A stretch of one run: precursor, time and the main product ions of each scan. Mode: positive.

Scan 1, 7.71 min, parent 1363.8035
120.080 = 293 / 136.074 = 245 / 146.026 = 227 / 240.094 = 241 / 284.068 = 242 / 302.081 = 947 / 320.091 = 673 / 415.162 = 570 / 433.175 = 267 / 484.250 = 1000
485.252 = 309 / 562.215 = 251 / 644.281 = 278 / 761.308 = 307

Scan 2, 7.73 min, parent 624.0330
477.988 = 55 / 540.005 = 127 / 558.015 = 50 / 622.029 = 1000

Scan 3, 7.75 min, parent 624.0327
477.988 = 48 / 540.005 = 125 / 558.016 = 45 / 622.029 = 1000

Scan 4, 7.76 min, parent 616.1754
223.062 = 56 / 257.909 = 61 / 314.232 = 61 / 337.199 = 85 / 387.164 = 60 / 402.907 = 70 / 535.140 = 59 / 555.173 = 78 / 557.162 = 418 / 558.009 = 76
558.166 = 153 / 559.172 = 81 / 614.175 = 71 / 616.175 = 1000

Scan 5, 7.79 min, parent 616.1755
163.070 = 82 / 164.934 = 79 / 166.092 = 103 / 184.074 = 77 / 187.110 = 82 / 235.104 = 78 / 274.068 = 95 / 437.192 = 109 / 485.132 = 78 / 557.161 = 528
558.017 = 106 / 558.162 = 158 / 558.233 = 78 / 616.176 = 1000

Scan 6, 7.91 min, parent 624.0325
477.989 = 48 / 540.005 = 152 / 558.016 = 43 / 622.029 = 1000

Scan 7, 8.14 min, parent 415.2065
109.094 = 95 / 119.085 = 436 / 216.950 = 98 / 239.056 = 115 / 243.161 = 97 / 246.877 = 127 / 253.944 = 98 / 258.880 = 103 / 280.299 = 1000 / 281.302 = 396
295.196 = 120 / 299.056 = 100 / 316.279 = 133 / 331.216 = 151

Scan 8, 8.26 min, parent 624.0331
477.988 = 53 / 540.004 = 121 / 558.016 = 41 / 622.029 = 1000

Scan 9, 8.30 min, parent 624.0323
477.989 = 41 / 540.005 = 103 / 622.029 = 1000

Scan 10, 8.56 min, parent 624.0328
477.989 = 53 / 540.005 = 144 / 558.016 = 51 / 622.029 = 1000

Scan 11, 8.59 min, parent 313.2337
133.029 = 99 / 141.997 = 81 / 144.988 = 72 / 168.863 = 74 / 169.106 = 78 / 176.046 = 100 / 176.982 = 72 / 184.841 = 83 / 233.112 = 79 / 260.710 = 97
263.868 = 85 / 267.250 = 76 / 285.683 = 72 / 313.233 = 1000

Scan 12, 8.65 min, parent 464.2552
109.100 = 66 / 123.118 = 42 / 308.330 = 1000 / 309.334 = 172 / 330.313 = 435 / 331.313 = 122 / 348.319 = 119 / 349.328 = 45 / 464.257 = 61

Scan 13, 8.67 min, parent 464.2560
109.100 = 57 / 308.330 = 1000 / 309.334 = 216 / 310.339 = 56 / 330.312 = 298 / 331.316 = 63 / 344.310 = 54 / 348.323 = 86

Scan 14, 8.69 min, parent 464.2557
120.957 = 42 / 308.330 = 1000 / 309.332 = 287 / 310.339 = 42 / 330.313 = 243 / 331.319 = 45 / 344.307 = 89 / 348.321 = 86 / 349.329 = 71 / 464.249 = 58

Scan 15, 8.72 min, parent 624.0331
477.988 = 56 / 540.006 = 126 / 622.029 = 1000

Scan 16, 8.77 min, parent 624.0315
477.987 = 44 / 540.005 = 110 / 622.029 = 1000

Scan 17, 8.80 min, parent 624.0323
477.988 = 52 / 540.005 = 119 / 558.016 = 40 / 622.029 = 1000

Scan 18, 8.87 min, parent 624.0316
477.988 = 41 / 540.005 = 110 / 622.029 = 1000

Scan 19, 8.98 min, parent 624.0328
393.969 = 45 / 477.988 = 50 / 540.005 = 136 / 558.015 = 46 / 622.029 = 1000

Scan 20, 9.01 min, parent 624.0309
477.988 = 46 / 540.005 = 105 / 558.015 = 41 / 622.029 = 1000

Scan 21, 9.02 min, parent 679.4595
102.055 = 106 / 135.121 = 130 / 141.098 = 111 / 142.082 = 111 / 184.071 = 139 / 227.118 = 121 / 299.108 = 114 / 318.208 = 109 / 424.171 = 108 / 538.202 = 122
565.895 = 111 / 574.005 = 111 / 660.315 = 108 / 679.456 = 1000

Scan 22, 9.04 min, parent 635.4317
114.045 = 110 / 125.068 = 114 / 136.061 = 100 / 149.100 = 98 / 184.075 = 111 / 185.097 = 98 / 217.132 = 107 / 250.931 = 94 / 316.898 = 96 / 330.848 = 94
409.316 = 101 / 540.085 = 98 / 540.261 = 100 / 635.429 = 1000

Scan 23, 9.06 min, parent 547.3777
97.102 = 58 / 127.009 = 52 / 136.932 = 53 / 161.008 = 76 / 184.071 = 130 / 252.982 = 64 / 263.936 = 55 / 360.126 = 54 / 371.003 = 57 / 402.097 = 58
451.220 = 58 / 485.259 = 66 / 493.998 = 54 / 547.380 = 1000

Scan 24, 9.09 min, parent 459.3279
97.991 = 70 / 112.049 = 77 / 141.122 = 75 / 170.017 = 100 / 170.865 = 78 / 185.016 = 75 / 208.012 = 71 / 273.861 = 72 / 292.303 = 82 / 303.102 = 80
326.035 = 83 / 337.201 = 75 / 344.800 = 72 / 459.327 = 1000

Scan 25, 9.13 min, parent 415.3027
136.070 = 54 / 159.981 = 65 / 184.072 = 86 / 184.887 = 57 / 221.225 = 54 / 227.964 = 58 / 233.194 = 55 / 265.258 = 59 / 311.191 = 73 / 326.208 = 53
331.208 = 130 / 373.196 = 69 / 405.004 = 55 / 415.301 = 1000

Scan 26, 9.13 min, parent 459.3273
132.097 = 90 / 133.931 = 99 / 157.087 = 95 / 234.961 = 95 / 281.979 = 92 / 297.971 = 84 / 337.204 = 91 / 345.842 = 91 / 356.863 = 91 / 363.301 = 84
392.438 = 107 / 401.117 = 96 / 418.240 = 135 / 459.327 = 1000

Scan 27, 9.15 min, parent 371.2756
95.087 = 74 / 108.915 = 74 / 154.119 = 73 / 194.938 = 82 / 196.856 = 79 / 197.861 = 73 / 241.888 = 78 / 250.015 = 77 / 272.876 = 79 / 302.943 = 73
309.010 = 89 / 313.943 = 93 / 355.955 = 90 / 371.276 = 1000

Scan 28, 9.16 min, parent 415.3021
95.089 = 104 / 142.016 = 99 / 146.979 = 95 / 165.161 = 96 / 190.872 = 97 / 236.872 = 86 / 243.046 = 123 / 295.198 = 173 / 305.099 = 85 / 313.206 = 108
313.246 = 97 / 374.224 = 86 / 413.424 = 93 / 415.301 = 1000

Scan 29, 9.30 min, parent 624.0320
477.989 = 62 / 540.005 = 129 / 558.015 = 41 / 622.029 = 1000

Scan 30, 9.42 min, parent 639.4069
129.102 = 99 / 184.072 = 510 / 213.199 = 91 / 278.983 = 109 / 296.997 = 91 / 301.137 = 169 / 317.822 = 99 / 327.203 = 103 / 335.122 = 98 / 339.150 = 120
390.236 = 94 / 525.026 = 99 / 602.031 = 133 / 639.405 = 1000

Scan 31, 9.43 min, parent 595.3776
153.040 = 43 / 163.947 = 44 / 167.177 = 59 / 186.032 = 44 / 243.936 = 49 / 315.110 = 61 / 317.115 = 54 / 318.889 = 42 / 319.228 = 85 / 363.900 = 49
382.096 = 45 / 476.324 = 52 / 537.801 = 43 / 595.378 = 1000

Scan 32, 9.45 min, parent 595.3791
176.989 = 71 / 178.112 = 63 / 184.070 = 68 / 222.282 = 57 / 240.817 = 61 / 269.118 = 66 / 301.136 = 87 / 304.897 = 58 / 317.114 = 160 / 319.222 = 148
361.092 = 57 / 558.003 = 65 / 593.411 = 82 / 595.380 = 1000

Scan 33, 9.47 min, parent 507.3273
125.001 = 58 / 149.022 = 64 / 184.979 = 57 / 230.087 = 63 / 243.117 = 49 / 248.092 = 50 / 335.267 = 77 / 339.286 = 72 / 371.167 = 81 / 381.230 = 53
421.215 = 94 / 442.158 = 62 / 460.166 = 62 / 507.327 = 1000

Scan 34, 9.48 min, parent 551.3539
95.083 = 44 / 184.073 = 149 / 235.059 = 46 / 240.142 = 48 / 272.917 = 51 / 278.067 = 51 / 301.139 = 113 / 332.869 = 53 / 345.217 = 86 / 376.089 = 49
462.269 = 74 / 467.025 = 60 / 473.340 = 44 / 551.355 = 1000

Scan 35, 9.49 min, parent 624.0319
393.969 = 41 / 477.988 = 46 / 540.005 = 128 / 558.015 = 50 / 622.029 = 1000

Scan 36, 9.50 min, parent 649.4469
167.108 = 65 / 174.058 = 66 / 184.073 = 1000 / 185.078 = 140 / 239.126 = 56 / 301.148 = 116 / 354.905 = 59 / 375.250 = 84 / 404.161 = 58 / 426.159 = 56
427.161 = 57 / 435.981 = 60 / 506.715 = 85 / 649.449 = 835

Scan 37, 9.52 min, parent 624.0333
477.988 = 55 / 540.005 = 111 / 558.015 = 41 / 622.029 = 1000

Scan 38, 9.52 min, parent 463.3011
136.964 = 39 / 151.106 = 40 / 156.074 = 61 / 171.060 = 38 / 186.088 = 62 / 311.040 = 42 / 326.007 = 38 / 337.158 = 71 / 377.202 = 44 / 377.266 = 41
378.181 = 45 / 393.108 = 40 / 401.810 = 37 / 463.300 = 1000

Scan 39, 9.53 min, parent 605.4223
120.081 = 93 / 157.120 = 90 / 173.133 = 90 / 184.070 = 135 / 301.188 = 83 / 304.124 = 82 / 327.238 = 76 / 331.232 = 102 / 335.116 = 86 / 348.189 = 77
351.722 = 93 / 385.187 = 77 / 465.347 = 92 / 605.420 = 1000

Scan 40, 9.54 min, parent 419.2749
109.084 = 66 / 110.135 = 73 / 112.047 = 118 / 142.061 = 147 / 165.092 = 74 / 184.069 = 98 / 191.939 = 65 / 223.995 = 62 / 229.982 = 65 / 266.957 = 61
297.786 = 66 / 339.217 = 72 / 372.198 = 66 / 419.275 = 1000

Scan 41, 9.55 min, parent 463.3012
111.079 = 48 / 124.016 = 47 / 143.991 = 51 / 215.088 = 83 / 221.086 = 60 / 264.973 = 53 / 278.903 = 56 / 280.050 = 48 / 294.319 = 301 / 301.140 = 52
337.161 = 109 / 345.237 = 48 / 448.314 = 69 / 463.301 = 1000

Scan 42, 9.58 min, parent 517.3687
136.065 = 45 / 193.972 = 42 / 226.083 = 42 / 233.202 = 42 / 237.139 = 45 / 284.009 = 48 / 288.114 = 55 / 293.093 = 47 / 305.901 = 48 / 317.057 = 44
381.917 = 43 / 409.952 = 49 / 459.231 = 41 / 517.368 = 1000

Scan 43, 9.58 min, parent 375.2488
93.071 = 132 / 116.040 = 128 / 147.075 = 130 / 154.939 = 128 / 158.997 = 135 / 198.861 = 147 / 216.965 = 202 / 249.105 = 184 / 263.235 = 130 / 275.049 = 128
289.086 = 132 / 313.140 = 147 / 331.253 = 184 / 375.252 = 1000

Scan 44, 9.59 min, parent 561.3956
127.083 = 98 / 252.959 = 108 / 281.169 = 98 / 302.148 = 88 / 339.165 = 196 / 341.057 = 94 / 344.188 = 101 / 348.067 = 95 / 355.029 = 89 / 397.229 = 89
423.026 = 101 / 430.033 = 89 / 481.038 = 101 / 561.396 = 1000

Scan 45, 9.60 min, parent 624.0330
477.987 = 49 / 540.006 = 126 / 622.029 = 1000

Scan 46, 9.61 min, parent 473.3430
99.973 = 47 / 115.964 = 56 / 149.022 = 39 / 170.967 = 43 / 173.133 = 50 / 174.134 = 40 / 184.062 = 39 / 187.031 = 43 / 215.950 = 39 / 245.021 = 48
339.220 = 60 / 387.140 = 41 / 431.399 = 46 / 473.343 = 1000

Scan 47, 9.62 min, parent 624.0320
393.970 = 47 / 477.989 = 61 / 540.005 = 140 / 558.016 = 51 / 622.029 = 1000

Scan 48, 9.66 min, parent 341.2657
109.100 = 62 / 111.113 = 77 / 133.934 = 56 / 155.983 = 58 / 157.998 = 65 / 159.117 = 64 / 167.116 = 73 / 176.017 = 66 / 185.033 = 58 / 189.048 = 57
199.922 = 59 / 301.138 = 99 / 339.220 = 124 / 341.265 = 1000

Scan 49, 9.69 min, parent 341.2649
147.126 = 139 / 156.893 = 145 / 171.156 = 127 / 177.968 = 125 / 179.068 = 131 / 191.022 = 125 / 240.274 = 135 / 260.038 = 121 / 297.163 = 137 / 313.214 = 156
321.206 = 303 / 322.213 = 141 / 339.218 = 367 / 341.265 = 1000

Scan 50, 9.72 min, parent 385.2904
107.087 = 128 / 159.119 = 124 / 181.031 = 135 / 206.915 = 120 / 212.109 = 128 / 212.807 = 113 / 216.921 = 115 / 256.083 = 115 / 324.970 = 115 / 339.221 = 184
340.219 = 131 / 375.250 = 120 / 383.187 = 237 / 385.290 = 1000

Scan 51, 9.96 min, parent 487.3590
125.001 = 158 / 136.066 = 164 / 148.063 = 156 / 204.976 = 150 / 232.979 = 147 / 308.328 = 214 / 351.957 = 185 / 359.732 = 209 / 362.336 = 153 / 365.141 = 161
377.050 = 161 / 398.204 = 153 / 426.048 = 153 / 487.360 = 1000

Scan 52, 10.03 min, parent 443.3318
133.977 = 143 / 162.964 = 110 / 162.989 = 127 / 181.050 = 110 / 184.081 = 112 / 208.029 = 121 / 239.080 = 112 / 254.860 = 121 / 329.129 = 145 / 337.200 = 114
352.039 = 112 / 376.853 = 112 / 396.121 = 112 / 443.331 = 1000

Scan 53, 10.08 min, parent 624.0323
477.988 = 47 / 540.004 = 125 / 558.016 = 45 / 622.029 = 1000

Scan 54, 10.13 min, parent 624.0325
477.987 = 55 / 540.005 = 135 / 558.015 = 48 / 622.029 = 1000

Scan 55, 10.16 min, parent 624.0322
477.988 = 53 / 540.005 = 122 / 558.015 = 47 / 622.029 = 1000

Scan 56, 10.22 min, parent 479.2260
109.075 = 51 / 116.948 = 56 / 125.996 = 50 / 132.072 = 69 / 173.995 = 54 / 176.952 = 59 / 177.013 = 50 / 191.100 = 52 / 201.022 = 59 / 286.160 = 59
292.068 = 53 / 318.889 = 72 / 332.760 = 61 / 479.228 = 1000

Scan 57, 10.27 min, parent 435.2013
161.004 = 122 / 167.043 = 69 / 178.090 = 75 / 188.103 = 73 / 223.092 = 69 / 235.873 = 72 / 242.068 = 64 / 245.273 = 73 / 275.020 = 64 / 301.140 = 65
360.171 = 77 / 371.110 = 68 / 398.946 = 77 / 435.200 = 1000

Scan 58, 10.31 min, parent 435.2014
116.984 = 130 / 118.977 = 124 / 155.988 = 126 / 158.974 = 113 / 169.100 = 113 / 187.028 = 115 / 230.151 = 115 / 255.104 = 119 / 284.304 = 137 / 311.289 = 119
355.196 = 170 / 368.927 = 120 / 411.345 = 117 / 435.202 = 1000

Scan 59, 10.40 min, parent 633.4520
121.103 = 73 / 165.089 = 74 / 190.115 = 103 / 238.061 = 79 / 302.836 = 74 / 381.836 = 81 / 388.808 = 85 / 403.885 = 90 / 444.234 = 85 / 473.111 = 74
493.394 = 103 / 493.725 = 96 / 546.363 = 78 / 633.451 = 1000

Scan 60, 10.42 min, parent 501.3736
114.938 = 66 / 117.959 = 105 / 155.909 = 79 / 187.023 = 70 / 189.034 = 71 / 210.119 = 64 / 217.032 = 66 / 234.100 = 66 / 289.946 = 67 / 303.181 = 86
315.226 = 69 / 452.877 = 69 / 455.066 = 65 / 501.375 = 1000

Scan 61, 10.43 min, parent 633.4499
129.104 = 132 / 184.071 = 174 / 185.915 = 103 / 205.161 = 101 / 303.095 = 115 / 316.060 = 121 / 322.192 = 108 / 474.841 = 110 / 476.038 = 99 / 478.310 = 110
498.045 = 106 / 510.570 = 106 / 556.511 = 106 / 633.452 = 1000

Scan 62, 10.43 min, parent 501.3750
133.975 = 109 / 141.954 = 96 / 149.022 = 144 / 164.918 = 100 / 170.995 = 99 / 207.041 = 112 / 225.077 = 96 / 254.911 = 102 / 331.970 = 121 / 347.044 = 97
405.296 = 106 / 420.409 = 111 / 433.180 = 97 / 501.373 = 1000

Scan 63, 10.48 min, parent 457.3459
115.963 = 41 / 168.997 = 42 / 170.141 = 42 / 194.928 = 45 / 217.991 = 42 / 263.820 = 42 / 271.203 = 41 / 280.160 = 44 / 298.892 = 42 / 321.828 = 42
331.214 = 42 / 341.185 = 73 / 371.034 = 42 / 457.347 = 1000

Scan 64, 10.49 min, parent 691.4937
143.115 = 53 / 177.116 = 50 / 184.074 = 85 / 342.913 = 48 / 367.199 = 55 / 455.988 = 48 / 457.542 = 67 / 501.253 = 49 / 580.951 = 48 / 622.027 = 57
629.341 = 50 / 648.980 = 57 / 649.983 = 52 / 691.496 = 1000

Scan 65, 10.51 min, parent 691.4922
159.089 = 86 / 184.072 = 133 / 184.887 = 75 / 184.954 = 84 / 200.138 = 78 / 296.087 = 85 / 337.754 = 74 / 367.191 = 110 / 377.038 = 75 / 456.790 = 78
508.412 = 75 / 602.027 = 98 / 606.377 = 85 / 691.492 = 1000

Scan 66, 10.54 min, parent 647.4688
149.022 = 51 / 168.047 = 65 / 212.112 = 50 / 235.904 = 52 / 259.268 = 52 / 290.152 = 66 / 435.517 = 55 / 437.760 = 59 / 462.150 = 59 / 471.381 = 49
540.797 = 50 / 548.675 = 51 / 624.543 = 55 / 647.466 = 1000

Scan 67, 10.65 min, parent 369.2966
75.897 = 60 / 97.024 = 56 / 119.062 = 69 / 131.048 = 62 / 132.997 = 73 / 140.005 = 57 / 193.037 = 58 / 197.060 = 57 / 203.014 = 88 / 268.802 = 58
302.134 = 57 / 311.177 = 82 / 335.660 = 56 / 369.296 = 1000

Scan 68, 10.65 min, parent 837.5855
184.073 = 313 / 185.081 = 95 / 203.085 = 92 / 223.154 = 104 / 239.114 = 94 / 269.183 = 96 / 299.110 = 113 / 369.171 = 98 / 419.704 = 95 / 436.704 = 98
652.656 = 99 / 692.877 = 111 / 835.598 = 99 / 837.589 = 1000

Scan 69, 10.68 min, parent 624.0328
477.988 = 51 / 540.005 = 119 / 558.015 = 42 / 622.029 = 1000

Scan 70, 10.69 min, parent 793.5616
71.090 = 58 / 117.094 = 55 / 129.099 = 81 / 184.073 = 291 / 185.076 = 74 / 201.081 = 60 / 233.100 = 53 / 499.266 = 58 / 499.381 = 52 / 588.290 = 54
605.569 = 65 / 623.942 = 67 / 790.620 = 63 / 793.561 = 1000

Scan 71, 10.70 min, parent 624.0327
477.987 = 55 / 540.005 = 131 / 558.016 = 47 / 622.029 = 1000

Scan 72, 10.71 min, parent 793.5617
113.129 = 77 / 142.939 = 51 / 167.144 = 47 / 184.074 = 153 / 185.077 = 50 / 207.975 = 49 / 313.267 = 49 / 354.715 = 52 / 439.140 = 56 / 521.235 = 51
581.804 = 47 / 696.660 = 49 / 727.454 = 54 / 793.563 = 1000

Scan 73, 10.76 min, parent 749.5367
95.087 = 36 / 104.108 = 32 / 123.122 = 35 / 129.051 = 31 / 133.095 = 30 / 184.073 = 130 / 237.188 = 31 / 242.182 = 30 / 357.166 = 32 / 361.264 = 49
605.555 = 69 / 606.548 = 35 / 624.498 = 33 / 749.537 = 1000

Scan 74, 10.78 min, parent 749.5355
120.080 = 37 / 121.105 = 27 / 184.073 = 80 / 336.185 = 27 / 339.187 = 44 / 382.143 = 26 / 388.781 = 30 / 422.932 = 27 / 439.192 = 26 / 519.833 = 27
605.553 = 114 / 606.546 = 73 / 618.789 = 27 / 749.536 = 1000

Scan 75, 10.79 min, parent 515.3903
136.066 = 38 / 142.944 = 40 / 149.066 = 45 / 240.984 = 38 / 249.180 = 41 / 266.091 = 36 / 303.109 = 36 / 313.207 = 35 / 334.219 = 38 / 341.303 = 35
343.186 = 35 / 455.988 = 37 / 478.339 = 36 / 515.390 = 1000

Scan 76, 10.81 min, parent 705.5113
130.085 = 41 / 136.074 = 45 / 152.056 = 38 / 159.981 = 47 / 173.131 = 37 / 184.074 = 206 / 266.155 = 36 / 313.274 = 100 / 339.292 = 55 / 470.309 = 45
581.939 = 37 / 592.367 = 42 / 614.421 = 36 / 705.510 = 1000

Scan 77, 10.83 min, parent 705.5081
129.106 = 25 / 156.975 = 27 / 184.074 = 149 / 186.079 = 25 / 188.849 = 30 / 194.013 = 25 / 207.167 = 25 / 239.114 = 25 / 299.163 = 32 / 469.335 = 26
525.441 = 28 / 618.181 = 24 / 627.408 = 26 / 705.509 = 1000

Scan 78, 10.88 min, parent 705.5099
184.072 = 47 / 188.098 = 12 / 193.059 = 12 / 233.167 = 11 / 234.922 = 12 / 258.938 = 11 / 292.306 = 12 / 441.168 = 14 / 445.278 = 12 / 519.720 = 14
558.238 = 12 / 583.959 = 12 / 702.385 = 13 / 705.510 = 1000

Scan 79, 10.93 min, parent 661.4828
138.057 = 15 / 278.101 = 16 / 304.259 = 18 / 319.193 = 22 / 334.143 = 15 / 334.169 = 27 / 335.138 = 21 / 335.167 = 19 / 339.795 = 16 / 345.846 = 16
398.955 = 16 / 491.735 = 15 / 658.749 = 17 / 661.483 = 1000

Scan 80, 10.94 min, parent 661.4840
124.078 = 12 / 177.092 = 14 / 319.827 = 13 / 334.158 = 14 / 343.241 = 13 / 349.270 = 13 / 357.178 = 13 / 361.810 = 14 / 413.986 = 13 / 427.223 = 13
442.727 = 14 / 559.638 = 13 / 658.892 = 12 / 661.484 = 1000

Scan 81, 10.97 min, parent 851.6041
129.102 = 42 / 133.086 = 49 / 256.125 = 45 / 257.083 = 38 / 286.133 = 38 / 288.978 = 39 / 334.179 = 49 / 387.125 = 51 / 455.096 = 36 / 553.289 = 43
601.940 = 39 / 625.298 = 38 / 723.867 = 38 / 851.604 = 1000

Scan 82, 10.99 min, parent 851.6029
112.050 = 33 / 120.077 = 38 / 130.051 = 34 / 141.101 = 33 / 187.110 = 33 / 213.089 = 32 / 267.884 = 36 / 270.142 = 32 / 272.133 = 32 / 377.316 = 34
518.751 = 38 / 603.087 = 34 / 714.762 = 36 / 851.605 = 1000

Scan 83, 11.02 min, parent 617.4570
268.922 = 39 / 289.942 = 34 / 332.935 = 42 / 393.969 = 53 / 413.976 = 65 / 415.968 = 71 / 455.990 = 84 / 457.976 = 55 / 475.991 = 55 / 477.986 = 75
494.002 = 35 / 540.004 = 412 / 558.012 = 108 / 617.458 = 1000

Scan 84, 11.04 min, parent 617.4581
269.934 = 16 / 331.956 = 24 / 332.932 = 17 / 353.955 = 27 / 369.966 = 19 / 393.969 = 52 / 413.975 = 38 / 415.975 = 27 / 455.988 = 47 / 475.990 = 58
477.989 = 58 / 540.004 = 101 / 558.013 = 38 / 617.457 = 1000

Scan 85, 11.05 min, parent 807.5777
47.058 = 24 / 184.073 = 602 / 185.077 = 34 / 185.119 = 27 / 208.001 = 32 / 214.114 = 35 / 627.520 = 29 / 807.578 = 1000

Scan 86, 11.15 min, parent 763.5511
184.072 = 1000 / 185.076 = 93 / 760.580 = 46 / 761.581 = 67 / 763.551 = 713

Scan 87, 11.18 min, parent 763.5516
184.072 = 1000 / 185.076 = 84 / 760.583 = 49 / 763.552 = 872

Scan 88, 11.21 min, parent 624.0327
477.988 = 42 / 540.005 = 128 / 558.014 = 49 / 622.029 = 1000

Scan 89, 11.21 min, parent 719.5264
120.079 = 26 / 184.073 = 105 / 227.154 = 27 / 267.087 = 27 / 333.831 = 28 / 340.290 = 32 / 355.158 = 28 / 396.267 = 33 / 455.461 = 26 / 460.161 = 25
478.352 = 32 / 537.147 = 24 / 704.747 = 25 / 719.525 = 1000

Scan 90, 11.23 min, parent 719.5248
97.063 = 20 / 98.104 = 18 / 184.072 = 63 / 184.112 = 19 / 391.195 = 17 / 393.952 = 18 / 395.192 = 17 / 404.089 = 16 / 411.204 = 20 / 447.462 = 18
476.242 = 19 / 575.509 = 17 / 643.351 = 16 / 719.525 = 1000

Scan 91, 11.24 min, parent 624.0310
477.988 = 49 / 540.005 = 124 / 558.015 = 44 / 622.029 = 1000

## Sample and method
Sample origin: Homo sapiens
Mass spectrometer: maXis
Preparation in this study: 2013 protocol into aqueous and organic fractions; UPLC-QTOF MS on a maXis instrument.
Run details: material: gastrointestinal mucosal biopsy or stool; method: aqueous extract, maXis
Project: Human dataset
MassIVE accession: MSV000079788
